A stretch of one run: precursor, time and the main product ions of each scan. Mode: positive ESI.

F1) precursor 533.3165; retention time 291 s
x:104.110; h:7 | x:159.120; h:6 | x:184.074; h:100 | x:213.166; h:9 | x:253.194; h:6 | x:255.210; h:7 | x:363.304; h:5 | x:381.313; h:28 | x:382.315; h:8 | x:399.323; h:50 |
x:400.327; h:14 | x:417.334; h:7 | x:462.265; h:9 | x:518.321; h:8

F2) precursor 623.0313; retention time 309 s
x:289.946; h:6 | x:331.953; h:11 | x:393.969; h:21 | x:409.345; h:7 | x:413.975; h:15 | x:415.970; h:14 | x:455.987; h:18 | x:457.986; h:7 | x:475.993; h:21 | x:477.986; h:38 |
x:540.007; h:100 | x:541.008; h:13 | x:558.017; h:33 | x:623.031; h:98

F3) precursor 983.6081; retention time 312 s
x:339.266; h:3 | x:341.284; h:5 | x:464.281; h:100 | x:465.285; h:30 | x:466.296; h:55 | x:467.296; h:17 | x:468.296; h:5 | x:482.293; h:15 | x:483.295; h:5 | x:488.282; h:9 |
x:489.281; h:5 | x:500.305; h:6 | x:506.291; h:13 | x:507.291; h:5

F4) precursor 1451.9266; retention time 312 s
x:466.296; h:100 | x:467.299; h:30 | x:468.300; h:9 | x:484.308; h:34 | x:485.311; h:9 | x:486.308; h:3 | x:967.424; h:2 | x:967.612; h:38 | x:968.470; h:2 | x:968.619; h:23 |
x:969.610; h:9 | x:970.617; h:4

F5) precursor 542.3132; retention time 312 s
x:126.023; h:54 | x:147.118; h:19 | x:161.135; h:25 | x:184.073; h:42 | x:208.063; h:21 | x:215.182; h:28 | x:229.160; h:20 | x:243.180; h:18 | x:321.259; h:20 | x:339.265; h:50 |
x:341.279; h:21 | x:464.279; h:100 | x:465.285; h:32 | x:466.298; h:50

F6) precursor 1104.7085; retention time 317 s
x:341.284; h:9 | x:425.336; h:19 | x:426.337; h:6 | x:443.351; h:27 | x:444.346; h:6 | x:464.281; h:6 | x:466.294; h:100 | x:467.298; h:25 | x:468.294; h:10 | x:484.301; h:7 |
x:506.315; h:6 | x:619.374; h:5 | x:620.386; h:5 | x:622.022; h:12

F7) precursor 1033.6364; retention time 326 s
x:184.075; h:51 | x:365.318; h:22 | x:383.329; h:93 | x:384.332; h:28 | x:401.339; h:37 | x:402.344; h:14 | x:463.286; h:70 | x:464.285; h:31 | x:465.287; h:9 | x:481.296; h:100 |
x:482.297; h:32 | x:483.297; h:9 | x:518.323; h:39 | x:519.325; h:10

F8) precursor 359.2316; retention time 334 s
x:109.103; h:28 | x:121.103; h:25 | x:133.105; h:30 | x:135.118; h:43 | x:147.118; h:45 | x:161.135; h:36 | x:173.073; h:35 | x:184.074; h:34 | x:201.166; h:31 | x:215.179; h:28 |
x:233.091; h:29 | x:285.194; h:100 | x:357.279; h:44 | x:359.234; h:51

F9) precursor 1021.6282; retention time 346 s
x:104.110; h:13 | x:184.075; h:36 | x:185.078; h:3 | x:502.330; h:5 | x:520.337; h:100 | x:521.341; h:30 | x:522.344; h:6 | x:542.319; h:4 | x:544.338; h:5

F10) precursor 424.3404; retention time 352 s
x:97.108; h:8 | x:105.078; h:8 | x:121.104; h:10 | x:144.105; h:36 | x:147.116; h:12 | x:161.129; h:8 | x:165.131; h:10 | x:175.154; h:17 | x:184.074; h:100 | x:185.076; h:10 |
x:201.159; h:10 | x:263.236; h:9 | x:409.339; h:8 | x:424.341; h:94

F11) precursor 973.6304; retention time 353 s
x:104.111; h:41 | x:184.075; h:62 | x:313.273; h:5 | x:459.245; h:45 | x:460.253; h:10 | x:478.329; h:7 | x:496.336; h:100 | x:497.339; h:25 | x:498.342; h:4 | x:518.319; h:89 |
x:519.325; h:22 | x:520.337; h:45 | x:521.341; h:9 | x:522.345; h:4

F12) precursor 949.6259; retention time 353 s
x:104.110; h:13 | x:184.074; h:34 | x:185.077; h:2 | x:478.328; h:6 | x:496.337; h:100 | x:497.340; h:27 | x:498.346; h:4 | x:518.322; h:2

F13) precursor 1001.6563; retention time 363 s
x:104.110; h:11 | x:184.074; h:25 | x:482.358; h:8 | x:504.341; h:5 | x:522.352; h:100 | x:523.355; h:29 | x:524.359; h:5

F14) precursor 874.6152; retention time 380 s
x:104.109; h:4 | x:146.983; h:20 | x:184.074; h:27 | x:341.303; h:12 | x:485.262; h:7 | x:487.277; h:55 | x:488.282; h:16 | x:489.285; h:2 | x:544.336; h:8 | x:545.339; h:3 |
x:546.351; h:100 | x:547.354; h:27 | x:548.359; h:7

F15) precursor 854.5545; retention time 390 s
x:184.075; h:100 | x:185.076; h:7 | x:669.467; h:16 | x:670.471; h:6 | x:671.486; h:75 | x:672.491; h:27 | x:673.497; h:7 | x:793.464; h:9 | x:794.458; h:5 | x:795.481; h:27 |
x:796.476; h:14 | x:797.482; h:4 | x:852.538; h:5 | x:854.551; h:23

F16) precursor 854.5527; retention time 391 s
x:146.982; h:4 | x:184.075; h:100 | x:185.076; h:5 | x:341.308; h:4 | x:669.470; h:13 | x:670.475; h:8 | x:671.483; h:59 | x:672.490; h:27 | x:673.489; h:5 | x:793.458; h:6 |
x:795.481; h:24 | x:796.482; h:12 | x:852.545; h:4 | x:854.558; h:22

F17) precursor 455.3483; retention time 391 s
x:109.105; h:9 | x:125.002; h:7 | x:132.079; h:11 | x:133.103; h:7 | x:147.120; h:7 | x:161.128; h:7 | x:163.149; h:8 | x:173.135; h:8 | x:175.148; h:9 | x:184.073; h:100 |
x:185.133; h:7 | x:187.149; h:28 | x:189.160; h:13 | x:201.166; h:11

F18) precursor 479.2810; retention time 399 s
x:105.074; h:6 | x:107.092; h:6 | x:175.112; h:11 | x:184.075; h:100 | x:215.143; h:6 | x:263.237; h:8 | x:339.288; h:7 | x:341.302; h:11 | x:343.189; h:14 | x:381.315; h:28 |
x:382.314; h:8 | x:399.328; h:15 | x:400.322; h:6 | x:479.281; h:16

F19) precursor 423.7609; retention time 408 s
x:165.129; h:4 | x:184.022; h:4 | x:184.074; h:100 | x:185.077; h:4 | x:229.077; h:7 | x:247.086; h:13 | x:321.144; h:5 | x:351.174; h:7 | x:369.196; h:14 | x:370.195; h:4 |
x:387.203; h:14 | x:419.253; h:6 | x:421.224; h:7 | x:422.225; h:5

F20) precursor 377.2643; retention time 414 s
x:120.085; h:9 | x:121.100; h:15 | x:125.098; h:9 | x:129.072; h:12 | x:131.088; h:25 | x:135.087; h:11 | x:147.119; h:20 | x:159.120; h:10 | x:161.131; h:15 | x:184.071; h:17 |
x:189.159; h:9 | x:269.226; h:18 | x:337.201; h:14 | x:377.261; h:100

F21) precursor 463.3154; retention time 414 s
x:107.075; h:3 | x:125.004; h:4 | x:153.037; h:5 | x:161.138; h:5 | x:173.132; h:6 | x:184.074; h:73 | x:185.076; h:3 | x:187.145; h:8 | x:198.040; h:6 | x:203.183; h:4 |
x:227.183; h:3 | x:233.159; h:3 | x:273.184; h:5 | x:463.318; h:100

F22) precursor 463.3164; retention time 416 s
x:125.005; h:4 | x:137.047; h:5 | x:154.029; h:4 | x:161.132; h:4 | x:184.074; h:100 | x:185.080; h:8 | x:198.046; h:5 | x:201.161; h:4 | x:211.079; h:5 | x:213.160; h:3 |
x:227.181; h:3 | x:233.154; h:5 | x:252.143; h:4 | x:463.318; h:76

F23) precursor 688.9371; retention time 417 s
x:131.073; h:12 | x:133.088; h:24 | x:135.083; h:14 | x:175.098; h:12 | x:177.111; h:20 | x:184.074; h:100 | x:189.128; h:11 | x:205.160; h:10 | x:233.153; h:17 | x:481.259; h:9 |
x:503.374; h:10 | x:569.311; h:9 | x:627.365; h:9 | x:686.449; h:10

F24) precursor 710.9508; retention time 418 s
x:131.074; h:13 | x:133.068; h:12 | x:133.088; h:35 | x:177.113; h:29 | x:184.073; h:100 | x:205.158; h:11 | x:221.125; h:11 | x:233.157; h:13 | x:289.222; h:11 | x:481.265; h:10 |
x:525.297; h:10 | x:529.392; h:11 | x:569.326; h:9 | x:653.375; h:10

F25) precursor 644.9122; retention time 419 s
x:133.089; h:55 | x:177.093; h:44 | x:177.115; h:37 | x:184.074; h:100 | x:189.128; h:32 | x:205.160; h:68 | x:221.151; h:39 | x:233.154; h:39 | x:393.206; h:34 | x:437.232; h:38 |
x:471.375; h:57 | x:481.267; h:59 | x:525.288; h:50 | x:569.321; h:42

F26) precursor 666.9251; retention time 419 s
x:133.066; h:6 | x:133.087; h:15 | x:175.100; h:7 | x:177.111; h:8 | x:184.074; h:100 | x:189.127; h:9 | x:205.157; h:9 | x:233.154; h:8 | x:235.169; h:6 | x:393.209; h:7 |
x:437.234; h:9 | x:481.254; h:6 | x:569.312; h:6 | x:613.330; h:6

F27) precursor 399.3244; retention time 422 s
x:95.090; h:32 | x:109.104; h:57 | x:119.087; h:32 | x:133.103; h:57 | x:135.119; h:68 | x:147.120; h:98 | x:149.134; h:37 | x:159.120; h:45 | x:161.132; h:100 | x:173.135; h:32 |
x:175.148; h:44 | x:184.076; h:74 | x:215.182; h:53 | x:399.322; h:60

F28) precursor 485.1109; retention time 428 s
x:125.003; h:6 | x:153.044; h:11 | x:184.074; h:100 | x:185.080; h:3 | x:225.047; h:4 | x:227.043; h:4 | x:263.047; h:10 | x:301.062; h:9 | x:319.108; h:15 | x:375.171; h:14 |
x:445.240; h:20 | x:446.248; h:7 | x:482.307; h:3 | x:485.111; h:15

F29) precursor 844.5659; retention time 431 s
x:184.074; h:100 | x:185.075; h:4 | x:661.497; h:58 | x:662.501; h:27 | x:663.510; h:7 | x:785.493; h:40 | x:786.495; h:15 | x:787.488; h:6 | x:844.564; h:25

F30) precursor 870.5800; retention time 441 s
x:184.074; h:100 | x:185.077; h:4 | x:685.491; h:2 | x:687.512; h:26 | x:688.520; h:13 | x:689.465; h:2 | x:689.512; h:3 | x:811.514; h:18 | x:812.512; h:8 | x:813.521; h:2 |
x:814.557; h:2 | x:870.580; h:13

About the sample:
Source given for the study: animalia
MS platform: maXis
Preparation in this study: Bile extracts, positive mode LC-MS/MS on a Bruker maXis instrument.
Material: bile
Method: positive mode LC-MS/MS, maXis
Data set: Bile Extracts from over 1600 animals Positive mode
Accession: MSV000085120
